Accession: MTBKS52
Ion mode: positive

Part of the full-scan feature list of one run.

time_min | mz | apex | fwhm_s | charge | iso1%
5.33 | 507.083 | 2.9e1 | 4 | - | -
5.34 | 208.942 | 8.1e0 | 5 | - | -
5.34 | 110.025 | 1.2e1 | 5 | - | -
5.35 | 186.955 | 3.1e1 | 9 | - | -
5.35 | 102.021 | 2.1e1 | 7 | - | -
5.36 | 195.135 | 2.2e1 | 3 | - | -
5.37 | 171.991 | 1.3e1 | 4 | - | -
5.38 | 172.000 | 9.1e0 | 7 | - | -
5.39 | 158.006 | 3.7e1 | 4 | - | -
5.39 | 149.955 | 6.1e0 | 4 | - | -
5.42 | 130.011 | 1.8e1 | 15 | - | -
5.45 | 115.969 | 1.5e1 | 6 | - | -
5.45 | 156.963 | 9.1e0 | 3 | - | -
5.47 | 283.151 | 9.1e0 | 3 | - | -
5.48 | 223.987 | 6.1e0 | 4 | - | -
5.50 | 110.023 | 1.9e1 | 14 | - | -
5.50 | 112.962 | 1.6e1 | 9 | - | -
5.50 | 331.067 | 1.6e1 | 3 | - | -
5.50 | 832.180 | 4.6e1 | 3 | - | -
5.50 | 744.134 | 3.3e1 | 4 | - | -
5.50 | 154.987 | 1.4e1 | 4 | - | -
5.51 | 745.148 | 4.9e1 | 3 | - | -
5.51 | 117.936 | 8.1e0 | 5 | - | -
5.53 | 171.990 | 1.4e1 | 3 | - | -
5.53 | 671.166 | 9.4e0 | 4 | - | -
5.54 | 111.992 | 1.8e1 | 7 | - | -
5.56 | 159.965 | 1.7e1 | 14 | - | -
5.56 | 112.020 | 2.1e1 | 15 | - | -
5.56 | 114.975 | 1.2e1 | 5 | - | -
5.56 | 143.962 | 1.2e1 | 5 | - | -
5.57 | 102.019 | 2.9e1 | 7 | - | -
5.57 | 145.931 | 1.1e1 | 8 | - | -
5.57 | 715.132 | 9.5e0 | 6 | - | -
5.58 | 433.215 | 1.9e1 | 5 | - | -
5.58 | 666.180 | 1.6e1 | 3 | - | -
5.60 | 115.973 | 1.9e1 | 6 | - | -
5.62 | 102.022 | 2.3e1 | 13 | - | -
5.62 | 241.889 | 1.0e1 | 5 | - | -
5.63 | 156.970 | 1.6e1 | 6 | - | -
5.63 | 113.015 | 7.1e0 | 3 | - | -
5.64 | 130.014 | 1.4e1 | 5 | - | -
5.65 | 143.963 | 1.6e1 | 4 | - | -
5.66 | 169.979 | 1.6e1 | 6 | - | -
5.66 | 100.514 | 1.3e1 | 10 | - | -
5.66 | 391.272 | 9.1e0 | 3 | - | -
5.67 | 111.989 | 1.5e1 | 5 | - | -
5.67 | 303.880 | 6.1e0 | 2 | - | -
5.68 | 158.003 | 4.4e1 | 15 | - | -
5.69 | 116.978 | 8.1e0 | 3 | - | -
5.70 | 141.960 | 3.9e1 | 9 | - | -
5.70 | 115.977 | 1.5e1 | 4 | - | -
5.72 | 223.982 | 6.1e0 | 3 | - | -
5.73 | 579.092 | 1.6e1 | 3 | - | -
5.77 | 158.007 | 3.4e1 | 12 | - | -
5.77 | 182.989 | 6.1e0 | 5 | - | -
5.78 | 111.024 | 5.6e1 | 63 | - | -
5.78 | 213.147 | 2.4e1 | 3 | - | -
5.80 | 143.966 | 8.1e0 | 3 | - | -
5.81 | 579.097 | 2.5e1 | 4 | - | -
5.82 | 111.991 | 1.6e1 | 4 | - | -
5.82 | 145.936 | 1.2e1 | 4 | - | -
5.82 | 113.019 | 9.1e0 | 3 | - | -
5.82 | 116.985 | 7.1e0 | 5 | - | -
5.83 | 184.983 | 1.0e1 | 3 | - | -
5.83 | 130.013 | 2.1e1 | 10 | - | -
5.84 | 111.988 | 2.0e1 | 14 | - | -
5.84 | 143.959 | 1.2e1 | 3 | - | -
5.84 | 100.509 | 9.1e0 | 4 | - | -
5.85 | 227.017 | 2.3e1 | 3 | - | -
5.86 | 141.962 | 4.1e1 | 9 | - | -
5.88 | 112.019 | 2.3e1 | 9 | - | -
5.88 | 159.964 | 1.0e1 | 9 | - | -
5.89 | 139.042 | 3.7e1 | 3 | - | -
5.89 | 121.034 | 2.1e1 | 3 | - | -
5.89 | 110.021 | 2.0e1 | 9 | - | -
5.90 | 237.949 | 2.8e1 | 4 | - | -
5.90 | 241.879 | 1.1e1 | 6 | - | -
5.91 | 176.972 | 6.1e0 | 5 | - | -
5.93 | 689.156 | 9.1e0 | 6 | - | -
5.93 | 117.961 | 8.9e0 | 2 | - | -
5.94 | 115.969 | 1.7e1 | 16 | - | -
5.94 | 1286.083 | 1.0e1 | 5 | - | -
5.94 | 114.967 | 7.1e0 | 6 | - | -
5.96 | 186.956 | 4.7e1 | 32 | - | -
5.96 | 139.998 | 8.1e0 | 3 | - | -
5.96 | 102.034 | 7.1e0 | 4 | - | -
5.97 | 143.969 | 6.1e0 | 5 | - | -
5.98 | 1714.104 | 8.1e0 | 4 | - | -
5.99 | 117.938 | 9.1e0 | 11 | - | -
6.00 | 141.963 | 4.5e1 | 11 | - | -
6.01 | 110.025 | 2.0e1 | 4 | - | -
6.02 | 158.005 | 4.1e1 | 13 | - | -
6.02 | 171.992 | 1.4e1 | 7 | - | -
6.04 | 128.955 | 5.5e1 | 38 | - | -
6.04 | 169.978 | 1.2e1 | 8 | - | -
6.05 | 143.040 | 9.1e0 | 9 | - | -
6.05 | 100.509 | 8.6e0 | 3 | - | -
6.05 | 131.977 | 8.1e0 | 5 | - | -
6.06 | 186.955 | 3.4e1 | 3 | - | -
6.06 | 139.988 | 1.2e1 | 5 | - | -
6.06 | 117.965 | 7.1e0 | 5 | - | -
6.07 | 112.019 | 2.5e1 | 8 | - | -
6.07 | 102.021 | 2.5e1 | 6 | - | -
6.08 | 115.972 | 1.6e1 | 3 | - | -
6.08 | 258.899 | 9.5e0 | 4 | - | -
6.11 | 303.865 | 6.1e0 | 6 | - | -
6.11 | 169.981 | 1.5e1 | 5 | - | -
6.13 | 112.961 | 1.6e1 | 3 | - | -
6.14 | 130.969 | 5.6e1 | 4 | - | -
6.14 | 143.956 | 9.1e0 | 5 | - | -
6.16 | 113.970 | 5.6e1 | 4 | - | -
6.16 | 124.964 | 6.1e0 | 2 | - | -
6.16 | 1704.559 | 6.1e0 | 4 | - | -
6.18 | 100.512 | 1.6e1 | 7 | - | -
6.18 | 149.956 | 7.1e0 | 5 | - | -
6.19 | 143.042 | 1.1e1 | 9 | - | -
6.21 | 102.020 | 2.1e1 | 6 | - | -
6.22 | 139.992 | 1.5e1 | 7 | - | -
6.24 | 112.021 | 2.4e1 | 11 | - | -
6.26 | 159.966 | 1.4e1 | 7 | - | -
6.27 | 241.878 | 1.6e1 | 8 | - | -
6.28 | 689.159 | 1.9e1 | 5 | - | -
6.29 | 186.958 | 4.1e1 | 17 | - | -
6.29 | 113.018 | 9.1e0 | 6 | - | -
6.30 | 117.940 | 8.1e0 | 6 | - | -
6.33 | 430.111 | 4.1e1 | 5 | - | -
6.33 | 161.132 | 1.3e1 | 4 | - | -
6.33 | 100.016 | 6.6e0 | 7 | - | -
6.33 | 112.963 | 1.3e1 | 4 | - | -
6.35 | 102.020 | 1.9e1 | 5 | - | -
6.36 | 128.957 | 4.7e1 | 4 | - | -
6.36 | 112.019 | 2.5e1 | 15 | - | -
6.36 | 154.995 | 1.8e1 | 9 | - | -
6.36 | 145.930 | 1.3e1 | 3 | - | -
6.36 | 126.965 | 8.1e0 | 3 | - | -
6.36 | 187.957 | 7.1e0 | 4 | - | -
6.37 | 156.963 | 9.8e0 | 6 | - | -
6.38 | 111.982 | 2.0e1 | 8 | - | -
6.38 | 447.197 | 1.3e1 | 4 | - | -
6.39 | 761.165 | 1.4e1 | 5 | - | -
6.41 | 130.009 | 2.1e1 | 3 | - | -
6.41 | 117.936 | 1.4e1 | 3 | - | -
6.42 | 141.960 | 3.8e1 | 4 | - | -
6.42 | 102.016 | 1.5e1 | 6 | - | -
6.43 | 112.023 | 3.2e1 | 6 | - | -
6.43 | 111.522 | 9.1e0 | 6 | - | -
6.44 | 128.955 | 5.9e1 | 58 | - | -
6.44 | 186.956 | 4.1e1 | 9 | - | -
6.45 | 114.975 | 1.4e1 | 8 | - | -
6.46 | 141.963 | 4.3e1 | 21 | - | -
6.46 | 176.974 | 7.1e0 | 4 | - | -
6.49 | 117.940 | 8.2e0 | 7 | - | -
6.49 | 110.518 | 6.1e0 | 2 | - | -
6.50 | 145.937 | 1.6e1 | 4 | - | -
6.50 | 142.964 | 6.1e0 | 8 | - | -
6.51 | 102.019 | 1.6e1 | 5 | - | -
6.51 | 126.960 | 6.7e0 | 6 | - | -
6.52 | 154.994 | 1.3e1 | 5 | - | -
6.54 | 111.985 | 2.0e1 | 5 | - | -
6.54 | 139.993 | 1.2e1 | 10 | - | -
6.56 | 111.521 | 7.3e0 | 3 | - | -
6.57 | 145.932 | 1.0e1 | 4 | - | -
6.58 | 102.016 | 1.6e1 | 6 | - | -
6.59 | 112.962 | 1.8e1 | 7 | - | -
6.59 | 171.996 | 1.4e1 | 3 | - | -
6.59 | 143.041 | 1.2e1 | 8 | - | -
6.60 | 391.263 | 6.5e0 | 5 | - | -
6.62 | 115.965 | 1.1e1 | 5 | - | -
6.62 | 111.527 | 8.1e0 | 4 | - | -
6.62 | 113.022 | 6.1e0 | 6 | - | -
6.63 | 100.514 | 1.7e1 | 4 | - | -
6.64 | 114.975 | 1.3e1 | 9 | - | -
6.65 | 159.964 | 1.3e1 | 3 | - | -
6.66 | 111.987 | 2.2e1 | 4 | - | -
6.67 | 117.939 | 9.1e0 | 8 | - | -
6.68 | 171.989 | 1.4e1 | 7 | - | -
6.69 | 156.969 | 1.6e1 | 5 | - | -
6.70 | 184.981 | 1.4e1 | 4 | - | -
6.71 | 171.996 | 1.3e1 | 5 | - | -
6.72 | 141.962 | 4.7e1 | 12 | - | -
6.72 | 186.955 | 4.7e1 | 23 | - | -
6.72 | 142.961 | 7.1e0 | 3 | - | -
6.72 | 165.988 | 6.1e0 | 5 | - | -
6.73 | 149.952 | 9.1e0 | 8 | - | -
6.74 | 112.961 | 1.3e1 | 9 | - | -
6.75 | 115.969 | 1.7e1 | 15 | - | -
6.75 | 165.983 | 8.1e0 | 5 | - | -
6.75 | 117.964 | 6.7e0 | 4 | - | -
6.76 | 110.023 | 2.8e1 | 35 | - | -
6.76 | 100.511 | 1.4e1 | 7 | - | -
6.76 | 117.941 | 1.2e1 | 2 | - | -
6.77 | 159.965 | 1.2e1 | 7 | - | -
6.79 | 169.980 | 1.9e1 | 10 | - | -
6.79 | 139.987 | 1.6e1 | 4 | - | -
6.81 | 112.020 | 4.1e1 | 21 | - | -
6.81 | 285.164 | 1.4e1 | 4 | - | -
6.83 | 141.963 | 4.6e1 | 21 | - | -
6.85 | 112.964 | 1.4e1 | 7 | - | -
6.85 | 113.020 | 1.0e1 | 3 | - | -
6.86 | 111.990 | 1.5e1 | 4 | - | -
